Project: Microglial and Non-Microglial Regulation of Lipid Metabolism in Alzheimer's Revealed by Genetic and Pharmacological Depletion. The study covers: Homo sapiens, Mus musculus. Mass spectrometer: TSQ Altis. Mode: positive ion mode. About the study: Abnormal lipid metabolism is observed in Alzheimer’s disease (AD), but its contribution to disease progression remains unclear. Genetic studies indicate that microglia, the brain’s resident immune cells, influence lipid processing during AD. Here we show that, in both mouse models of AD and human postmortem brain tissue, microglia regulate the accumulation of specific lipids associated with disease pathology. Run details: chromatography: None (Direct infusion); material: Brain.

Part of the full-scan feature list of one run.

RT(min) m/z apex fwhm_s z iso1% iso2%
0.91 560.4 3.2e5 9 - - -
0.91 643.1 3.0e5 10 - - -
0.91 684.7 2.9e5 8 - - -
0.92 556.6 4.5e5 33 - - -
0.92 654.6 4.5e5 6 - - -
0.92 572.3 4.4e5 11 - - -
0.92 895.5 4.3e5 4 - - -
0.92 894.9 4.1e5 9 - - -
0.92 700.1 4.0e5 3 - - -
0.92 900.5 3.8e5 9 - - -
0.92 619.7 3.7e5 4 - - -
0.92 670.4 3.6e5 257 - - -
0.92 893.5 3.5e5 261 - - -
0.92 897.9 3.2e5 5 - - -
0.93 745.5 6.2e5 268 - - -
0.93 927.8 3.3e5 253 - - -
0.93 881.5 3.1e5 254 - - -
0.93 917.4 3.0e5 257 - - -
0.93 968.0 2.8e5 257 - - -
0.94 596.3 6.5e5 6 - - -
0.94 745.1 4.6e5 247 - - -
0.94 859.6 4.0e5 5 - - -
0.94 752.1 3.8e5 4 - - -
0.94 630.3 3.7e5 249 - - -
0.94 604.4 3.2e5 252 - - -
0.94 904.3 3.1e5 6 - - -
0.94 620.1 3.0e5 247 - - -
0.95 659.5 4.9e5 252 - - -
0.95 592.3 4.0e5 44 - - -
0.95 557.7 3.7e5 8 - - -
0.95 542.5 3.5e5 10 - - -
0.95 913.5 3.5e5 248 1 87 -
0.95 952.5 3.5e5 265 1 59 -
0.95 531.0 3.3e5 12 - - -
0.95 685.8 3.0e5 5 - - -
0.95 611.7 2.9e5 258 - - -
0.95 979.4 2.8e5 258 - - -
0.95 544.4 3.8e5 5 - - -
0.95 587.9 3.4e5 7 - - -
0.95 830.0 3.3e5 4 - - -
0.95 846.6 3.2e5 245 - - -
0.95 646.6 3.0e5 250 - - -
0.95 890.5 3.0e5 268 - - -
0.95 533.8 2.9e5 4 - - -
0.95 925.4 2.8e5 255 1 85 -
0.95 690.1 2.8e5 6 - - -
0.96 509.2 1.1e6 27 - - -
0.96 508.5 5.1e5 4 - - -
0.96 619.2 4.1e5 250 - - -
0.96 555.9 3.7e5 8 - - -
0.96 560.9 3.7e5 5 - - -
0.96 907.6 3.3e5 262 - - -
0.96 635.6 3.3e5 10 - - -
0.96 588.6 3.1e5 5 - - -
0.96 600.8 3.0e5 7 - - -
0.96 866.8 2.9e5 253 - - -
0.96 710.7 2.8e5 247 - - -
0.97 584.3 8.1e5 4 - - -
0.97 585.4 6.3e5 8 - - -
0.97 647.4 5.4e5 262 - - -
0.97 806.0 4.6e5 245 - - -
0.97 503.2 3.7e5 10 - - -
0.97 908.4 3.3e5 257 - - -
0.97 582.2 3.2e5 6 - - -
0.97 611.0 3.2e5 255 - - -
0.97 942.6 3.2e5 256 - - -
0.97 676.4 3.1e5 276 - - -
0.97 958.7 3.0e5 253 - - -
0.97 989.5 2.9e5 248 - - -
0.97 622.6 2.8e5 248 - - -
0.97 933.6 2.8e5 248 - - -
0.98 783.5 1.6e6 7 - - -
0.98 605.1 4.9e5 260 - - -
0.98 649.3 4.3e5 256 - - -
0.98 860.4 4.3e5 286 - - -
0.98 903.5 4.1e5 255 1 90 -
0.98 909.4 3.8e5 260 - - -
0.98 515.5 3.6e5 5 - - -
0.98 837.6 3.4e5 249 - - -
0.98 577.5 3.3e5 4 - - -
0.98 614.9 3.1e5 245 - - -
0.98 961.2 2.9e5 244 - - -
0.98 865.9 2.8e5 6 - - -
0.99 580.4 6.6e5 11 - - -
0.99 625.3 6.0e5 250 - - -
0.99 962.6 5.4e5 246 1 47 -
0.99 583.3 5.2e5 9 - - -
0.99 601.3 4.6e5 252 1 60 -
0.99 599.2 4.1e5 23 - - -
0.99 628.5 3.8e5 269 - - -
0.99 778.1 3.6e5 253 - - -
0.99 521.9 3.5e5 3 - - -
0.99 897.5 3.5e5 260 - - -
0.99 640.4 3.4e5 257 - - -
0.99 672.4 3.2e5 259 - - -
0.99 750.8 3.0e5 244 - - -
0.99 964.5 2.8e5 256 - - -
1.00 565.3 1.7e6 2 - - -
1.00 521.2 4.3e5 7 - - -
1.00 777.2 4.2e5 244 - - -
1.00 591.3 4.1e5 16 - - -
1.00 886.4 3.3e5 252 - - -
1.00 717.2 3.1e5 248 - - -
1.00 993.8 2.9e5 252 1 80 -
1.00 617.1 6.5e5 244 - - -
1.00 896.5 3.8e5 309 - - -
1.00 732.5 3.8e5 252 - - -
1.00 847.7 3.6e5 244 - - -
1.00 715.2 3.3e5 245 - - -
1.00 826.7 2.9e5 244 - - -
1.00 912.6 2.9e5 266 - - -
1.00 976.4 2.9e5 285 1 82 -
5.02 950.4 5.3e5 245 - - -
5.03 871.5 4.7e5 246 - - -
5.06 985.2 4.4e5 4 1 81 -
5.06 827.2 3.2e5 6 1 67 -
5.07 872.1 2.9e5 246 - - -
5.07 757.0 2.8e5 6 - - -
5.08 966.5 6.2e5 5 - - -
5.08 657.0 4.2e5 5 1 47 -
5.08 656.2 3.4e5 5 - - -
5.10 723.2 3.6e5 247 - - -
5.10 744.8 3.0e5 4 - - -
5.10 730.7 2.8e5 8 - - -
5.11 641.2 6.3e5 6 - - -
5.12 822.5 1.2e6 5 - - -
5.12 821.6 6.3e5 6 - - -
5.14 845.4 5.3e5 6 - - -
5.14 710.4 3.9e5 277 - - -
5.16 877.4 4.7e5 4 - - -
5.16 971.2 3.4e5 277 - - -
5.16 902.0 3.0e5 256 - - -
5.16 648.9 2.9e5 20 1 61 -
5.16 687.9 2.9e5 9 - - -
5.18 852.4 6.8e5 12 - - -
5.19 718.2 4.5e5 7 - - -
5.20 999.3 3.1e5 15 - - -
5.20 714.1 2.9e5 10 - - -
5.22 724.0 4.2e5 3 - - -
5.22 821.3 3.2e5 10 - - -
5.23 863.6 4.5e5 5 - - -
5.23 864.5 4.2e5 20 - - -
5.23 778.5 3.7e5 30 - - -
5.24 733.5 4.5e5 7 - - -
5.24 669.4 4.3e5 8 - - -
5.26 885.6 4.7e5 3 - - -
5.26 942.5 2.9e5 29 - - -
5.28 715.5 5.2e5 6 - - -
5.28 779.3 4.4e5 6 - - -
5.28 716.4 4.4e5 8 1 72 -
5.28 982.0 3.1e5 2 - - -
5.28 943.3 2.8e5 4 - - -
5.31 632.3 7.3e5 3 - - -
5.31 830.6 4.6e5 14 - - -
5.31 992.6 3.2e5 14 - - -
5.31 601.6 2.9e5 6 1 62 -
5.34 826.5 7.2e5 6 - - -
5.35 875.5 4.6e5 8 - - -
5.35 730.5 3.1e5 14 - - -
5.38 878.5 5.5e5 4 - - -
5.38 642.9 3.2e5 5 - - -
5.38 644.3 2.9e5 14 - - -
5.38 993.4 2.8e5 28 - - -
5.39 733.0 3.1e5 7 - - -
5.39 977.6 3.0e5 26 - - -
5.40 820.6 9.7e5 3 - - -
5.42 884.6 3.5e5 9 - - -
5.44 809.3 8.1e5 2 - - -
5.46 746.1 5.9e5 7 - - -
5.46 847.5 3.3e5 16 - - -
5.47 671.4 3.7e5 10 1 67 -
5.47 624.8 3.6e5 15 - - -
5.47 851.5 3.3e5 321 - - -
5.47 642.4 3.2e5 6 - - -
5.47 996.5 3.1e5 83 - - -
5.47 639.0 3.0e5 13 - - -
5.48 761.3 3.2e5 18 - - -
5.48 731.4 3.0e5 12 - - -
5.50 785.5 6.2e5 5 - - -
5.51 655.5 3.4e5 6 - - -
5.52 876.4 5.3e5 18 - - -
5.52 643.7 3.6e5 7 - - -
5.52 642.9 3.2e5 9 - - -
5.52 915.5 3.2e5 88 - - -
5.52 878.7 2.8e5 14 - - -
5.54 801.4 9.7e5 3 - - -
5.54 828.2 3.1e5 10 - - -
5.55 965.5 4.1e5 10 - - -
5.55 805.7 2.8e5 16 - - -
5.58 859.9 3.3e5 9 - - -
5.59 891.5 4.1e5 6 - - -
5.59 959.4 3.4e5 10 - - -
5.60 609.4 2.9e5 11 - - -
5.60 749.1 2.9e5 12 - - -
5.64 855.8 4.9e5 5 - - -
5.66 753.8 4.3e5 15 - - -
5.66 643.9 3.9e5 4 - - -
5.66 900.5 3.2e5 86 - - -
5.66 899.6 3.1e5 292 - - -
5.67 669.3 4.4e5 42 - - -
5.67 902.9 2.8e5 8 - - -
5.68 872.5 4.3e5 10 - - -
5.70 757.5 4.3e5 51 - - -
5.71 780.3 5.1e5 6 - - -
5.71 618.8 2.8e5 48 - - -
5.72 676.8 4.8e5 6 - - -
5.72 700.0 3.1e5 10 - - -
5.72 828.7 2.8e5 8 - - -
5.72 678.4 2.8e5 16 - - -
5.74 605.3 5.2e5 7 - - -
5.74 604.4 4.1e5 8 - - -
5.74 909.5 3.4e5 18 - - -
5.75 772.7 3.3e5 6 - - -
5.75 778.7 3.0e5 14 - - -
5.75 647.3 2.8e5 21 - - -
5.76 910.5 5.6e5 9 - - -
5.76 824.3 3.4e5 20 - - -
5.76 601.6 3.3e5 20 - - -
5.76 914.5 2.8e5 36 - - -
5.76 641.0 2.8e5 22 - - -
5.79 911.4 5.6e5 6 - - -
5.79 910.2 5.6e5 8 - - -
5.82 821.1 3.2e5 8 - - -
5.83 852.4 3.4e5 4 - - -
5.83 615.8 3.2e5 25 - - -
5.83 616.4 3.1e5 39 - - -
5.83 773.5 3.0e5 17 - - -
5.83 687.3 2.9e5 13 - - -
5.85 888.6 3.6e5 27 - - -
5.85 889.4 3.5e5 7 1 87 -
5.85 689.5 3.2e5 6 - - -
5.86 708.7 2.9e5 18 - - -
5.90 807.5 6.0e5 41 - - -
5.90 611.7 3.5e5 5 - - -
5.91 684.5 3.0e5 48 - - -
5.91 634.3 2.8e5 18 - - -
5.93 819.5 5.7e5 16 - - -
5.94 997.5 3.3e5 34 1 52 -
5.94 773.3 2.8e5 5 - - -
5.97 975.6 3.6e5 3 1 36 -
5.98 752.4 8.3e5 6 - - -
6.03 821.2 5.1e5 5 - - -
6.03 674.4 4.3e5 19 - - -
6.05 944.7 1.0e6 6 - - -
6.05 943.6 4.4e5 18 - - -
6.05 645.5 2.8e5 16 - - -
6.07 712.3 1.5e6 3 - - -
6.07 779.4 5.2e5 37 - - -
6.09 690.6 3.1e5 10 - - -
6.10 745.5 3.1e5 21 - - -
6.11 962.8 3.3e5 14 - - -
6.11 749.3 3.0e5 23 - - -
6.14 730.4 6.6e5 5 - - -
6.15 647.5 3.0e5 22 - - -
6.15 820.7 3.0e5 5 - - -
6.15 822.1 3.0e5 10 - - -
6.15 662.3 2.9e5 23 - - -
6.18 753.5 4.5e5 29 - - -
6.18 834.7 3.2e5 6 - - -
6.22 707.5 3.9e5 18 - - -
6.23 748.7 2.8e5 13 - - -
6.25 754.1 4.4e5 9 - - -
6.26 671.3 3.4e5 14 1 58 -
6.27 928.7 7.6e5 3 - - -
6.27 669.3 3.5e5 21 - - -
6.37 657.4 3.7e5 9 - - -
6.37 658.4 3.3e5 6 1 48 -
6.38 974.4 3.9e5 4 1 42 -
6.41 927.6 3.4e5 68 - - -
6.43 932.7 4.5e5 5 - - -
6.43 655.3 3.3e5 5 - - -
6.53 746.7 2.9e5 16 - - -
6.58 787.6 9.5e5 3 - - -
6.62 757.5 5.8e5 4 - - -
6.69 613.4 2.9e5 28 - - -
6.71 684.9 3.4e5 6 - - -
6.71 803.2 2.8e5 6 - - -
6.77 957.6 2.9e5 9 - - -
6.86 603.7 4.6e5 3 - - -
6.87 713.2 2.9e5 6 - - -
